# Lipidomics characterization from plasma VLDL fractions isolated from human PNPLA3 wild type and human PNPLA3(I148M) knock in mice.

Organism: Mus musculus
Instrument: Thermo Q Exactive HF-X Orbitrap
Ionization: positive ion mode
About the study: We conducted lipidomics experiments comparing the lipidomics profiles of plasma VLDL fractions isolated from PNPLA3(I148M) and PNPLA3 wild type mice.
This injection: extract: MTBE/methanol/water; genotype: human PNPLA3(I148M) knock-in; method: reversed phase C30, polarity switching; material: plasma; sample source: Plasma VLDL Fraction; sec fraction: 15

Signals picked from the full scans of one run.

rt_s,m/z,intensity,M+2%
1112,365.1924,1.4e5,-
1113,265.1324,1.3e5,-
1113,259.1518,1.2e5,-
1113,233.1536,1.1e5,-
1114,340.3322,1.4e5,-
1114,373.1832,1.3e5,-
1114,299.2192,1.2e5,-
1114,281.1602,1.1e5,-
1114,242.1248,9.7e4,-
1115,637.6249,1.5e5,-
1115,406.2930,1.3e5,-
1115,258.1562,1.1e5,-
1115,296.2074,1.1e5,-
1115,499.4037,9.5e4,-
1116,535.5024,1.6e5,-
1116,294.2276,1.4e5,-
1116,536.5229,1.4e5,-
1116,751.6328,1.1e5,-
1116,251.1254,1.0e5,-
1117,453.3982,1.8e5,-
1117,531.5252,1.4e5,-
1117,261.1962,1.4e5,-
1117,392.2878,1.3e5,-
1117,281.2336,1.2e5,-
1117,305.1572,1.2e5,-
1117,201.1234,1.2e5,-
1117,689.6430,1.0e5,-
1117,306.0312,1.0e5,-
1118,315.1225,1.3e5,-
1118,263.1492,1.1e5,-
1118,270.1559,1.1e5,-
1119,679.6352,1.6e5,-
1119,248.1867,1.4e5,-
1119,337.1379,1.4e5,-
1119,279.1575,1.3e5,-
1119,814.7152,1.3e5,-
1119,210.1700,1.2e5,-
1119,429.3188,1.1e5,-
1119,226.0121,1.1e5,-
1120,1017.8941,1.5e5,-
1121,659.5143,1.6e5,-
1122,335.9781,1.3e5,-
1122,261.2423,1.3e5,-
1122,204.1239,1.2e5,-
1122,229.1911,1.1e5,-
1123,271.1764,1.2e5,-
1124,338.1079,1.4e5,-
1124,278.1601,1.3e5,-
1124,476.3068,1.2e5,-
1124,353.2296,1.2e5,-
1124,267.1931,1.2e5,-
1125,356.2853,2.0e5,-
1125,265.1326,1.6e5,-
1125,814.7149,1.0e5,-
1126,740.7007,1.2e5,-
1127,647.5592,1.8e5,-
1127,761.6712,1.7e5,-
1127,246.1203,1.6e5,-
1127,692.6151,1.4e5,-
1127,220.9346,1.2e5,-
1127,228.1457,1.1e5,-
1128,295.1512,1.3e5,-
1128,341.1117,1.2e5,-
1128,217.1198,1.0e5,-
1128,272.1856,9.8e4,-
1128,337.1603,1.4e5,-
1128,534.5444,1.3e5,-
1128,407.3347,1.2e5,-
1128,245.1721,1.1e5,-
1130,360.3238,1.4e5,-
1130,265.0034,1.4e5,-
1130,274.2015,1.3e5,-
1130,259.1518,1.3e5,-
1130,224.1587,1.1e5,-
1132,263.1492,1.5e5,-
1133,341.1933,2.0e5,-
1133,343.1537,1.4e5,-
1133,466.3759,1.2e5,-
1133,261.1961,1.2e5,-
1133,278.1601,1.2e5,-
1133,281.1599,1.2e5,-
1134,381.3404,1.5e5,-
1134,240.1079,1.2e5,-
1134,279.1439,1.2e5,-
1134,740.7007,1.1e5,-
1135,230.1751,1.6e5,-
1135,295.2242,1.3e5,-
1135,341.2299,1.2e5,-
1136,315.1224,1.3e5,-
1136,343.2457,1.2e5,-
1137,320.2559,1.5e5,-
1137,557.4461,1.2e5,-
1137,226.0121,1.0e5,-
1137,760.8634,1.9e5,-
1137,213.1710,1.6e5,-
1137,327.2019,1.3e5,-
1137,224.9435,1.3e5,-
1137,476.3065,1.0e5,-
1138,340.3322,1.6e5,-
1138,281.2335,1.5e5,-
